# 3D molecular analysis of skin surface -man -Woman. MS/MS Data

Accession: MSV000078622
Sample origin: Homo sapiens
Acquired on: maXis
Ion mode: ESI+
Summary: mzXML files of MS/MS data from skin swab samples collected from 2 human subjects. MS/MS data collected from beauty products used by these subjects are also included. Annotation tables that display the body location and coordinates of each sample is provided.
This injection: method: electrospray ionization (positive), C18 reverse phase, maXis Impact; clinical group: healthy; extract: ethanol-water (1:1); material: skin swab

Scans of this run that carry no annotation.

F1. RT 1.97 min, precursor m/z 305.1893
105.0524[0.333]  122.0337[0.375]  122.0953[0.183]  137.0571[1.000]  138.0612[0.242]  139.0333[0.359]  139.0685[0.333]  151.0740[0.308]  158.9973[0.225]  189.0095[0.350]  190.0533[0.292]  193.1936[0.300]  212.0104[0.150]  216.1565[0.350]  217.0996[0.459]  228.8658[0.308]  241.0785[0.308]  244.9867[0.233]  251.1207[0.300]  261.0783[0.133]  265.0255[0.359]  270.0347[0.200]  271.1575[0.350]  273.1140[0.367]  285.2831[0.425]  286.1778[0.283]  286.2889[0.133]  288.1336[0.408]  303.1532[0.242]  303.2052[0.400]

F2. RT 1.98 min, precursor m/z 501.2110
168.1589[0.508]  172.8175[0.661]  209.7851[0.102]  217.0966[0.711]  244.1004[0.322]  250.8590[0.491]  257.7674[0.186]  271.0919[0.203]  297.1305[0.542]  298.1398[0.881]  307.0636[0.525]  314.0950[0.898]  318.0928[0.390]  322.2124[0.593]  343.0015[1.000]  363.0438[0.424]  368.0851[0.915]  381.0248[0.491]  383.1487[0.474]  387.1986[0.390]  401.1165[0.356]  405.0078[0.542]  406.3826[0.593]  421.2505[0.474]  441.2963[0.949]  498.2547[0.813]  498.2903[0.610]  498.7657[0.898]

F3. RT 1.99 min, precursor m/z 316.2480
102.0924[0.810]  115.0365[0.793]  135.0776[0.724]  143.1056[0.517]  155.1814[0.259]  170.0505[0.586]  196.9848[0.741]  216.1198[1.000]  227.1681[0.759]  232.0863[0.828]  235.1033[0.638]  238.2320[0.845]  244.9935[0.897]  252.0866[0.552]  255.7968[0.155]  259.0918[0.707]  260.1563[0.759]  269.0905[0.724]  281.0276[0.534]  282.0923[0.621]

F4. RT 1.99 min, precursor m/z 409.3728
78.8809[1.000]  142.1146[0.292]  160.1346[0.692]  170.1491[0.139]  200.1731[0.738]  203.0013[0.924]  209.0854[0.677]  218.1740[0.569]  223.0998[0.738]  261.0944[0.893]  265.1713[0.615]  276.9819[0.631]  306.0985[0.662]  352.0605[0.477]  366.2091[0.523]  369.0861[0.292]  370.0807[0.431]  375.1165[0.508]  407.2014[0.662]  407.2817[0.416]  407.6753[0.185]

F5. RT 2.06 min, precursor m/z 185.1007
95.0086[0.533]  112.0173[0.700]  113.9633[0.367]  120.0873[0.244]  123.0800[0.378]  125.0595[0.300]  128.0548[0.367]  128.9391[0.489]  131.0833[0.133]  139.0333[0.444]  139.0802[0.244]  142.9604[0.333]  143.0294[0.500]  144.8965[0.289]  151.0740[0.444]  155.0302[0.433]  155.1021[0.378]  159.9635[0.633]  162.9968[0.389]  165.0516[0.500]  165.0883[1.000]  166.1341[0.344]  168.8253[0.222]  172.9902[0.411]  173.1342[0.111]  183.1062[0.556]

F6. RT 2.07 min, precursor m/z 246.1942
100.9527[0.750]  114.0504[0.788]  120.8627[0.385]  123.0780[0.788]  125.0929[0.769]  137.0600[0.923]  173.0714[0.808]  181.0491[0.846]  184.9632[0.866]  199.1805[0.712]  200.1787[0.712]  204.0631[1.000]  206.0349[0.462]  211.0582[0.981]  211.0784[0.769]  213.8659[0.250]  217.1465[0.481]  219.0538[0.692]  222.0919[0.923]  227.1051[0.866]  229.2061[0.634]  242.8429[0.327]  243.1531[0.712]  243.7834[0.558]

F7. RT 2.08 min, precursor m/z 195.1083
75.9430[0.125]  104.8811[0.347]  110.0650[0.313]  138.0656[1.000]  150.0266[0.257]  151.0373[0.111]  153.0297[0.292]  153.9518[0.139]  153.9814[0.292]  154.0728[0.056]  154.9856[0.215]  158.0402[0.354]  169.1383[0.243]  171.0484[0.306]  172.0180[0.250]  172.1432[0.333]  172.9876[0.222]  177.0073[0.278]  178.1157[0.319]  179.1050[0.666]  183.1032[0.292]  192.9707[0.389]

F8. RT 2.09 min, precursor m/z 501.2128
121.0881[0.984]  122.9853[0.677]  136.0786[0.855]  137.0553[0.839]  183.0574[0.323]  183.1005[0.726]  203.0523[0.806]  211.1362[0.919]  227.9185[0.774]  254.9763[0.564]  257.1161[0.548]  258.0071[0.822]  259.0374[0.500]  268.1642[0.742]  269.1198[0.371]  273.9697[0.452]  295.1511[0.645]  301.9798[0.758]  303.1151[0.468]  313.0026[0.435]  323.9543[0.339]  345.0574[0.452]  349.0091[0.855]  378.9107[0.629]  381.2462[0.452]  393.0116[0.435]  404.1512[0.613]  407.1933[0.613]  413.2550[0.532]  437.9667[0.435]  440.0649[0.339]  441.3004[0.452]  450.8450[1.000]  456.4014[0.435]  498.2547[0.564]  499.1701[0.855]

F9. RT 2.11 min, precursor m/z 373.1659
131.0013[0.862]  139.0347[0.759]  141.0940[0.310]  149.9973[0.896]  171.1214[0.759]  173.0793[0.534]  173.1316[0.672]  180.0731[0.638]  181.0464[0.672]  207.1075[0.759]  227.1801[0.845]  240.1679[0.966]  242.9887[0.466]  261.0977[0.914]  271.1510[0.672]  281.0705[0.621]  281.1005[0.690]  311.0518[0.396]  311.1992[0.293]  313.1752[0.534]  325.9669[0.638]  335.0180[1.000]  356.2135[0.586]  357.2208[0.793]  371.1075[0.466]  371.1726[0.862]  371.2455[0.776]

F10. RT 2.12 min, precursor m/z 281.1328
105.0687[0.667]  115.0536[0.489]  123.1155[0.556]  124.9862[0.355]  130.0578[0.456]  133.0879[0.611]  162.8165[0.645]  185.0715[0.544]  195.1235[0.511]  213.1826[0.500]  221.0257[0.444]  221.1322[0.367]  223.0628[0.456]  223.0910[0.355]  223.1847[0.311]  224.0566[0.389]  235.0912[0.467]  235.9921[0.522]  237.0816[0.500]  242.0373[0.422]  247.0599[0.367]  247.2382[0.533]  259.0630[0.733]  260.0601[0.645]  262.0181[0.289]  263.0878[1.000]  263.2404[0.233]  264.0999[0.200]  264.2422[0.389]  265.1519[0.611]  268.0698[0.844]  269.0742[0.600]  273.2588[0.433]  279.0956[0.422]  279.1953[0.589]  279.2286[0.389]

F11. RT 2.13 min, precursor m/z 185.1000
98.9497[0.450]  99.9615[0.617]  110.0317[0.650]  111.0548[0.300]  112.0194[0.617]  113.9634[0.750]  116.9763[0.617]  121.0269[0.583]  124.0358[0.267]  125.0578[0.817]  126.1189[1.000]  128.9550[0.550]  131.0834[0.533]  141.0890[0.634]  141.9582[0.550]  153.0574[0.817]  154.0581[0.867]  156.0727[0.733]  160.0707[0.117]  165.0919[0.533]  169.0918[0.933]  183.1017[0.767]

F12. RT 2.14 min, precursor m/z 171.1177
97.0268[0.538]  109.1048[0.187]  111.0087[0.388]  112.0279[0.850]  115.0771[0.575]  125.0596[0.700]  126.0273[0.200]  130.1600[0.500]  131.0310[0.762]  135.1124[0.100]  136.1205[0.513]  141.0492[1.000]  146.9929[0.413]  150.0632[0.563]  151.0423[0.875]  153.0963[0.375]  153.1308[0.550]  162.0557[0.812]  169.0492[0.400]  169.1255[0.437]

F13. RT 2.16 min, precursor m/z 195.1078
105.0709[0.438]  110.0714[0.274]  111.0717[0.242]  116.9726[0.406]  123.0384[0.422]  134.0874[0.375]  137.0042[0.281]  137.0571[0.430]  138.0660[1.000]  139.0687[0.203]  140.1078[0.211]  148.0057[0.328]  165.0767[0.250]  167.0719[0.141]  177.1611[0.274]  193.0943[0.320]  193.1219[0.242]

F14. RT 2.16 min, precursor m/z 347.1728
81.0770[0.114]  95.0145[0.119]  110.0383[0.119]  125.0568[0.398]  127.0392[0.127]  127.0888[0.098]  153.0547[0.419]  154.0616[0.194]  155.0676[0.149]  156.0703[0.117]  167.0487[0.111]  170.0455[0.117]  171.0617[0.141]  185.0801[1.000]  186.0886[0.109]  186.1209[0.122]  192.0229[0.135]  193.0500[0.117]  194.0522[0.111]  216.9621[0.101]  222.0567[0.117]  227.0934[0.101]  227.1864[0.103]  228.9745[0.109]  243.0572[0.111]  251.2377[0.117]  253.0515[0.109]  265.0939[0.141]  285.1221[0.130]  285.1792[0.156]  297.8551[0.138]  311.1680[0.109]  317.6679[0.117]  321.0280[0.135]  329.3387[0.103]  343.0499[0.119]

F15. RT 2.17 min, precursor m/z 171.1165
125.0597[0.483]  128.0843[0.449]  128.9845[0.292]  130.1624[0.494]  130.9992[0.449]  132.0010[1.000]  132.9722[0.314]  142.9868[0.764]  144.0787[0.472]  146.9568[0.348]  146.9955[0.360]  169.0484[0.955]

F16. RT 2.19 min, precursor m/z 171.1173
105.0667[0.724]  108.0204[0.493]  112.0848[0.696]  127.0324[0.507]  130.1555[0.826]  132.9790[0.435]  141.0232[1.000]  152.0419[0.464]  154.0038[0.623]  154.9808[0.449]  155.1072[0.493]  162.0659[0.145]

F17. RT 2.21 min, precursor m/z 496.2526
97.0268[0.189]  122.0382[0.299]  129.8583[0.204]  133.0478[0.199]  133.8685[0.199]  147.0316[0.303]  152.0418[0.214]  153.0559[0.328]  154.0656[0.244]  155.0315[0.194]  170.0600[0.249]  185.0793[1.000]  192.0807[0.224]  194.0549[0.199]  209.0810[0.423]  210.0881[0.199]  227.0909[0.249]  237.1247[0.189]  238.1431[0.234]  241.0681[0.219]  251.1209[0.229]  259.0745[0.219]  272.0826[0.249]  281.1055[0.333]  282.0992[0.204]  285.2850[0.274]  299.1029[0.378]  317.1240[0.249]  338.2018[0.199]  347.1355[0.199]  365.1211[0.209]  395.1135[0.209]  403.2160[0.219]  430.9862[0.204]  437.0514[0.204]  450.9342[0.279]

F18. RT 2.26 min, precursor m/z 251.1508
108.9593[0.226]  115.8941[0.226]  119.0820[0.435]  123.1178[0.855]  174.0310[0.871]  176.1560[0.371]  177.0893[0.887]  187.0613[0.742]  191.0698[0.694]  199.0768[0.581]  208.1313[0.823]  209.0913[0.581]  209.9698[0.549]  220.0683[0.710]  228.0599[0.661]  231.0205[0.516]  232.0713[0.516]  239.2469[1.000]  249.0816[0.468]

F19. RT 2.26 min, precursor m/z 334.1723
106.0378[0.769]  110.0338[0.308]  122.0331[0.333]  133.0570[0.342]  134.0827[0.316]  135.0500[0.342]  137.0574[1.000]  148.0976[0.419]  153.0668[0.393]  155.0848[0.325]  159.0933[0.427]  164.2034[0.419]  166.0830[0.333]  167.0697[0.658]  173.1265[0.444]  183.0791[0.487]  187.8678[0.325]  188.0684[0.410]  189.0785[0.376]  197.1218[0.342]  201.1176[0.376]  205.0957[0.530]  206.0922[0.333]  213.0549[0.419]  228.1350[0.325]  246.0851[0.385]  250.1569[0.393]  270.1265[0.436]  271.1065[0.496]  279.0009[0.376]  283.1061[0.342]  283.1797[0.402]  288.1372[0.350]  299.0685[0.376]  315.1265[0.402]  332.1541[0.350]

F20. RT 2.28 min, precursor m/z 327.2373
88.8674[0.423]  93.9602[0.277]  107.0443[0.423]  109.1048[0.315]  123.1134[0.292]  126.1435[0.431]  130.1600[0.292]  133.0896[0.677]  165.0638[0.277]  166.0855[0.277]  167.1824[0.354]  169.1306[0.300]  177.1107[0.431]  182.0788[0.346]  217.2082[0.454]  221.1767[0.346]  223.0926[0.331]  228.8298[0.331]  229.1611[0.315]  231.0114[0.277]  238.0172[0.500]  252.1531[0.285]  267.2690[0.592]  268.0663[0.277]  272.0365[0.477]  275.1668[0.315]  281.1507[0.362]  285.0782[0.285]  285.2776[1.000]  285.8818[0.369]  293.1513[0.315]  303.2954[0.354]  304.2909[0.292]  312.6895[0.338]  325.1160[0.346]  325.1643[0.546]

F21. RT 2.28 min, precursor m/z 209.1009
105.0320[0.954]  105.0810[0.169]  107.0484[0.754]  107.9852[1.000]  119.0841[0.477]  124.0447[0.846]  133.0271[0.739]  133.0593[0.677]  133.0937[0.446]  139.0357[0.785]  142.1218[0.354]  147.0798[0.646]  148.0491[0.723]  150.0925[0.569]  161.8075[0.477]  164.0759[0.477]  165.0434[0.939]  165.0919[0.585]  169.0452[0.661]  173.0505[0.769]  179.2170[0.492]  190.1138[0.554]  191.0368[0.339]  193.0416[0.677]  194.0521[0.569]  195.2431[0.461]  203.0751[0.461]

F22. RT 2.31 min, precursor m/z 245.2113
98.0626[0.522]  115.0387[0.345]  118.9886[0.558]  129.0680[0.372]  130.9604[0.381]  132.0969[0.372]  136.0740[0.407]  143.9007[0.044]  151.1157[0.389]  163.9943[0.496]  167.1103[0.389]  169.0878[0.442]  183.0980[0.726]  187.0912[0.327]  197.1267[0.416]  198.1329[0.487]  199.1301[0.425]  201.0893[0.442]  201.1401[0.363]  207.1363[0.301]  208.0480[0.097]  211.1277[0.345]  211.1595[0.097]  212.1322[0.372]  215.0813[0.469]  229.1490[0.230]  230.0572[0.363]  235.2591[0.363]  243.1325[1.000]  243.2246[0.398]

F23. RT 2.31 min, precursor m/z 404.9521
98.9989[0.250]  103.0409[0.323]  152.9830[0.213]  153.1037[0.311]  154.0605[0.256]  162.0304[0.348]  169.1281[0.244]  175.0405[0.299]  185.0833[0.372]  209.0711[0.287]  230.1442[0.317]  231.0595[0.329]  233.0788[0.226]  268.0699[0.329]  268.1839[0.232]  290.3234[0.268]  303.0980[0.232]  305.0898[0.274]  317.1249[0.238]  326.0532[0.226]  329.6636[0.317]  338.1030[0.287]  346.6823[0.213]  358.1091[0.207]  360.1644[0.293]  366.1218[0.323]  372.8962[0.299]  376.1774[0.262]  384.0999[0.213]  387.1088[0.372]  387.1479[0.250]  389.3654[0.274]  399.1981[0.262]  402.1976[0.281]  403.1358[1.000]  403.2599[0.219]

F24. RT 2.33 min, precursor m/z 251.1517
88.0308[0.603]  106.0850[0.575]  122.1174[0.603]  128.0684[0.589]  130.9968[0.411]  170.0506[1.000]  171.9737[0.630]  186.0366[0.726]  187.1212[0.411]  193.0941[0.219]  193.1273[0.534]  207.0045[0.561]  208.1399[0.480]  216.0513[0.644]  232.0773[0.507]  249.0973[0.548]

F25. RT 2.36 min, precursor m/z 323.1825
112.9247[0.176]  121.0837[0.311]  151.0348[0.284]  161.9415[0.277]  185.2041[0.270]  193.1022[0.297]  197.0517[0.250]  199.0035[0.196]  201.1540[0.473]  210.9511[0.223]  213.0667[0.270]  215.1920[0.250]  221.0374[0.250]  225.1629[0.250]  226.1613[0.297]  228.9681[0.277]  229.0163[0.338]  238.1060[0.331]  261.0750[0.304]  263.0110[0.270]  265.1356[0.223]  265.2490[0.243]  267.2617[0.595]  275.0807[0.277]  278.0923[0.263]  285.2760[1.000]  305.0165[0.324]  305.0930[0.277]  309.1628[0.223]  313.1398[0.338]  317.8372[0.351]  321.0203[0.250]  321.0871[0.291]  321.1273[0.304]  321.2307[0.250]

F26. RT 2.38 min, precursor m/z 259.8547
97.0032[0.123]  100.0390[0.176]  100.9886[0.185]  102.0915[0.189]  103.0751[0.172]  120.0218[0.234]  131.1083[0.167]  138.0682[0.198]  149.1284[0.172]  163.9075[0.128]  174.9877[0.194]  183.0466[0.220]  186.1558[0.119]  188.0694[0.194]  192.1494[0.203]  195.0789[0.242]  197.1159[0.203]  199.0905[0.167]  203.0749[0.154]  209.1198[0.242]  211.1245[0.172]  213.0779[0.278]  221.0403[0.154]  223.0537[0.211]  227.1619[0.207]  241.1525[0.185]  244.1251[0.167]  244.9934[0.238]  245.1367[0.203]  254.1126[0.172]  257.2085[0.185]  257.2431[1.000]  258.1412[0.176]  258.2511[0.745]

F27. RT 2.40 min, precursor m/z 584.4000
123.0405[0.217]  130.0556[0.217]  156.0751[0.256]  159.1003[0.200]  171.0653[0.261]  173.1003[0.233]  193.0858[0.261]  217.8392[0.256]  222.1158[0.211]  225.0257[0.289]  243.1128[0.294]  246.1599[0.261]  251.1239[0.217]  266.1380[0.206]  267.0835[0.200]  271.0757[0.294]  281.1339[0.306]  299.1441[0.217]  312.0353[0.261]  325.1549[0.267]  338.6739[0.283]  343.1977[1.000]  344.2042[0.217]  348.1659[0.233]  360.1530[0.228]  367.1848[0.261]  392.6883[0.289]  395.1252[0.250]  415.0695[0.267]  429.7269[0.256]  484.1772[0.289]  491.2306[0.217]  546.0423[0.294]  550.6882[0.289]  573.1741[0.411]  581.2874[0.267]

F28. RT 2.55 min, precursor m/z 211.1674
83.8890[0.703]  85.8746[0.672]  96.0648[0.406]  107.0484[0.969]  107.0834[0.891]  109.0756[0.672]  119.0776[0.203]  125.0551[0.813]  133.1005[0.735]  153.1381[0.781]  154.0259[0.469]  154.0760[1.000]  155.1516[0.719]  165.0637[0.453]  167.9216[0.094]  170.9782[0.735]  177.1080[0.594]  180.0063[0.766]  181.1428[0.656]  193.1189[0.594]  194.1248[0.906]  195.1152[0.672]  196.0224[0.484]  197.0602[0.625]

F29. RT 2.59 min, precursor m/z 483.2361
103.1257[0.659]  129.1011[0.863]  137.0592[0.579]  141.0964[0.591]  147.0460[0.636]  161.0616[0.613]  182.0869[0.545]  194.0715[0.443]  197.0575[0.454]  224.0388[0.557]  227.0785[0.477]  241.0415[0.443]  251.1051[0.477]  264.0709[0.511]  272.0628[0.443]  297.1225[1.000]  313.0908[0.659]  315.1174[0.750]  316.1510[0.477]  334.0790[0.693]  337.0390[0.545]  379.1551[0.454]  389.1395[0.488]  393.1499[0.670]  400.1449[0.488]  406.1501[0.750]  425.6815[0.545]  426.0593[0.636]  428.0538[0.488]  428.4121[0.579]  434.4840[0.659]  459.7280[0.568]  463.1793[0.579]  476.8577[0.568]  480.4713[0.568]  481.1301[0.500]

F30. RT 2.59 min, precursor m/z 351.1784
122.9721[0.896]  123.0383[0.793]  149.0095[1.000]  160.1260[0.345]  175.1274[0.603]  184.0767[0.759]  197.0882[0.603]  197.1550[0.862]  209.1516[0.793]  211.1016[0.741]  216.9766[0.879]  217.1202[0.603]  221.1263[0.741]  232.9846[0.310]  259.0279[0.448]  261.0238[0.776]  263.0887[0.603]  269.0580[0.655]  281.1240[0.603]  283.1328[0.724]  293.0900[0.982]  297.1649[0.276]  303.1256[0.603]  308.2540[0.621]  312.8936[0.379]  317.1709[0.896]  319.1266[0.741]  329.1363[0.707]  331.1466[0.465]  334.2027[0.586]  335.1820[0.586]  335.2877[0.965]  348.2402[0.517]  349.1729[0.655]  349.1989[0.655]
